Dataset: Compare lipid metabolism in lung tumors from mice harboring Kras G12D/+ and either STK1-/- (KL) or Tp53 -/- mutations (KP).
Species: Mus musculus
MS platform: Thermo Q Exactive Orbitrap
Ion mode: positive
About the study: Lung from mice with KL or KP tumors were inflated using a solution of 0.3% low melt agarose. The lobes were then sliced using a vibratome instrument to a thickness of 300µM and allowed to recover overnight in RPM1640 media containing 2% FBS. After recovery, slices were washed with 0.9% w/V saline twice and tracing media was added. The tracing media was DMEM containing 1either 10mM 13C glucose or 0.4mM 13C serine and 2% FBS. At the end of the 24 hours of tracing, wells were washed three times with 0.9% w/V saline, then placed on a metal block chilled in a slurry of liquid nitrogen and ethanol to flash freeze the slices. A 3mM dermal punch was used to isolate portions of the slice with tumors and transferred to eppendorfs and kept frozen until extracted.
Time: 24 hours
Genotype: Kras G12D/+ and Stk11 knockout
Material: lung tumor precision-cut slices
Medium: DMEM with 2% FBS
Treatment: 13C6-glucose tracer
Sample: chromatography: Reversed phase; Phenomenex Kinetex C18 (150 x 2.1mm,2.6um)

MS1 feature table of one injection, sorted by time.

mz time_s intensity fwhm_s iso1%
634.481 789 1.7e6 4 28
764.676 789 1.3e6 11 62
788.545 789 9.7e5 21 -
693.545 789 8.0e5 10 58
715.527 789 7.4e5 7 -
844.620 789 7.0e5 6 -
790.692 789 4.6e6 19 57
795.709 789 2.2e6 15 -
586.541 789 1.7e6 5 -
988.927 789 9.1e5 24 70
797.716 789 7.3e5 14 -
533.493 789 7.1e5 13 -
582.527 789 7.0e5 4 -
835.667 790 6.3e6 7 -
802.632 790 5.5e6 10 50
818.702 790 4.2e6 19 -
767.686 790 3.0e6 14 52
711.575 790 2.7e6 12 -
843.658 790 2.2e6 12 -
872.616 790 1.2e6 6 69
799.605 790 1.1e6 8 -
845.665 790 8.1e5 11 -
1122.774 790 3.5e6 5 78
750.628 790 1.9e6 7 51
823.718 790 1.1e6 8 -
784.607 791 7.4e5 6 -
749.625 792 5.9e6 7 -
819.705 792 2.7e6 8 -
827.731 792 1.4e6 6 45
587.548 792 1.0e6 9 -
941.734 792 8.6e5 11 -
695.574 792 8.2e5 18 67
804.639 792 7.8e5 9 -
1277.355 792 5.0e6 10 94
785.670 792 5.0e6 8 49
914.664 792 3.4e6 6 52
825.724 792 1.4e6 7 -
1028.864 792 1.4e6 23 87
981.868 792 1.0e6 24 -
772.622 793 5.2e6 8 52
1276.354 793 3.7e6 10 -
668.521 793 3.4e6 5 40
692.625 793 1.5e6 15 -
802.573 793 2.6e6 7 53
681.485 793 1.1e6 5 -
942.737 793 6.9e5 8 -
646.540 794 7.7e6 5 35
618.546 794 7.2e6 5 41
665.511 794 7.1e6 6 51
825.684 794 5.5e6 7 55
628.529 794 3.2e6 6 49
664.624 794 2.6e6 5 51
713.582 794 2.3e6 10 62
666.545 794 1.5e6 6 44
861.810 794 1.4e6 16 34
620.597 794 1.4e6 6 47
912.839 794 1.3e6 15 -
980.864 794 1.2e6 23 -
754.619 794 8.9e5 6 74
960.735 794 8.8e5 7 74
914.853 794 8.7e5 37 -
806.606 794 3.8e6 6 -
698.255 794 3.6e6 5 58
1098.774 794 2.6e6 5 75
844.662 794 1.1e6 9 -
1005.868 794 7.9e5 20 -
916.833 794 7.4e5 17 -
570.543 794 6.9e5 5 -
601.550 795 9.1e5 5 -
613.519 795 8.5e5 8 -
626.572 795 1.2e6 7 47
848.616 796 6.3e6 5 47
598.541 796 3.4e6 7 42
904.736 796 3.2e6 8 63
860.806 796 2.1e6 18 -
902.729 796 1.5e6 8 45
775.668 796 1.5e6 5 44
847.640 796 1.2e6 9 -
566.514 796 1.1e6 6 -
920.709 796 1.0e6 8 65
806.646 796 9.2e5 6 -
608.527 796 8.9e5 6 -
772.676 796 8.9e5 5 -
1136.804 796 8.6e5 5 -
952.806 796 7.3e5 14 -
913.842 796 7.3e5 22 -
1001.818 796 7.1e5 10 -
641.511 796 7.6e6 5 44
619.530 796 7.1e6 6 45
616.530 796 6.5e6 5 39
1074.773 796 4.2e6 6 72
563.503 796 4.0e6 6 46
996.801 796 1.8e6 13 69
999.812 796 1.8e6 13 -
644.521 796 1.8e6 5 41
733.594 796 1.1e6 6 -
657.485 796 9.3e5 4 -
632.597 796 7.6e5 6 64
622.540 797 2.3e6 6 45
893.673 797 1.7e6 6 57
